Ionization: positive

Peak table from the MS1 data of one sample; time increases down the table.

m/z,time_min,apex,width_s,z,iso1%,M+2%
559.492,14.97,4.9e1,6,-,-,-
650.643,14.97,4.8e1,6,-,-,-
541.430,14.97,3.7e1,4,-,-,-
600.432,14.98,1.0e2,13,-,-,-
608.595,14.98,8.3e1,8,-,-,-
465.416,14.98,7.4e1,10,-,-,-
461.371,14.98,4.0e1,3,-,-,-
582.424,14.98,6.7e1,5,-,-,-
408.355,14.98,6.6e1,17,-,-,-
596.599,14.98,6.0e1,10,-,-,-
563.526,14.98,5.7e1,4,-,-,-
286.911,14.98,4.4e1,4,-,-,-
585.476,14.98,4.1e1,5,-,-,-
674.629,14.98,4.0e1,5,-,-,-
490.430,14.99,1.4e2,37,-,-,-
469.444,14.99,8.9e1,14,-,-,-
533.482,14.99,7.3e1,8,-,-,-
586.521,14.99,5.7e1,6,-,-,-
567.560,14.99,4.6e1,5,-,-,-
581.571,14.99,4.3e1,14,-,-,-
581.408,15.00,1.4e2,12,-,-,-
438.390,15.00,1.2e2,10,-,-,-
498.392,15.00,8.9e1,18,-,-,-
523.491,15.00,8.4e1,7,-,-,-
446.352,15.00,4.8e1,3,-,-,-
784.450,15.00,3.9e1,13,-,-,-
703.530,15.00,3.6e1,4,-,-,-
505.447,15.01,8.7e1,21,-,-,-
763.481,15.01,4.2e1,4,-,-,-
647.604,15.01,4.0e1,3,-,-,-
409.348,15.01,3.9e1,4,-,-,-
555.554,15.01,3.6e1,5,-,-,-
440.349,15.02,9.3e1,20,-,-,-
660.622,15.02,4.6e1,3,-,-,-
443.334,15.02,4.3e1,5,-,-,-
498.490,15.03,9.5e1,13,1,44,-
440.417,15.03,8.4e1,14,-,-,-
512.503,15.03,8.0e1,4,-,-,-
634.608,15.03,7.5e1,7,-,-,-
497.477,15.03,6.9e1,4,-,-,-
428.415,15.03,5.6e1,8,-,-,-
500.414,15.03,5.3e1,13,-,-,-
625.637,15.03,4.1e1,4,-,-,-
542.443,15.04,1.1e2,9,-,-,-
558.487,15.04,9.5e1,9,-,-,-
618.574,15.04,8.3e1,11,1,52,-
582.579,15.04,7.5e1,6,-,-,-
572.511,15.04,7.3e1,3,-,-,-
511.485,15.04,7.2e1,3,-,-,-
396.334,15.04,7.1e1,14,-,-,-
678.194,15.04,6.4e1,4,-,-,-
591.544,15.04,6.0e1,5,-,-,-
463.395,15.04,5.7e1,13,-,-,-
760.564,15.04,4.8e1,6,-,-,-
489.403,15.04,4.7e1,4,-,-,-
571.464,15.04,8.5e1,12,-,-,-
632.592,15.04,8.0e1,8,-,-,-
436.379,15.04,7.5e1,12,-,-,-
335.271,15.04,6.9e1,5,-,-,-
488.407,15.04,6.8e1,5,-,-,-
477.420,15.04,5.8e1,5,-,-,-
423.348,15.04,5.7e1,4,-,-,-
447.349,15.04,5.0e1,4,-,-,-
612.527,15.04,4.6e1,5,-,-,-
636.248,15.04,4.4e1,4,-,-,-
245.882,15.04,4.4e1,10,-,-,-
391.280,15.04,4.1e1,5,-,-,-
441.416,15.04,4.0e1,7,-,-,-
538.521,15.05,1.2e2,12,-,-,-
530.451,15.05,1.2e2,4,-,-,-
556.451,15.05,1.1e2,17,-,-,-
141.985,15.05,1.1e2,15,-,-,-
410.352,15.05,1.0e2,26,-,-,-
840.525,15.05,8.9e1,8,-,-,-
554.430,15.05,7.0e1,8,-,-,-
817.415,15.05,6.8e1,5,-,-,-
645.396,15.05,5.3e1,9,-,-,-
379.302,15.05,4.9e1,4,-,-,-
992.533,15.05,4.5e1,3,-,-,-
286.903,15.05,3.8e1,7,-,-,-
609.259,15.05,3.7e1,5,-,-,-
501.353,15.06,9.4e1,5,-,-,-
529.409,15.06,9.3e1,10,-,-,-
551.521,15.06,8.0e1,19,-,-,-
577.538,15.06,7.1e1,5,-,-,-
487.371,15.06,6.6e1,9,-,-,-
653.246,15.06,6.5e1,9,1,50,-
515.416,15.06,6.0e1,4,-,-,-
514.423,15.06,5.6e1,7,-,-,-
412.381,15.06,4.7e1,30,-,-,-
494.806,15.06,4.7e1,10,-,-,-
475.397,15.06,4.5e1,11,-,-,-
638.257,15.06,3.9e1,6,-,-,-
611.452,15.06,3.8e1,4,-,-,-
799.485,15.07,5.5e1,5,-,-,-
241.886,15.07,4.6e1,21,-,-,-
682.605,15.07,3.9e1,7,-,-,-
442.431,15.08,7.6e1,20,-,-,-
621.597,15.08,6.9e1,14,-,-,-
477.408,15.08,6.6e1,11,-,-,-
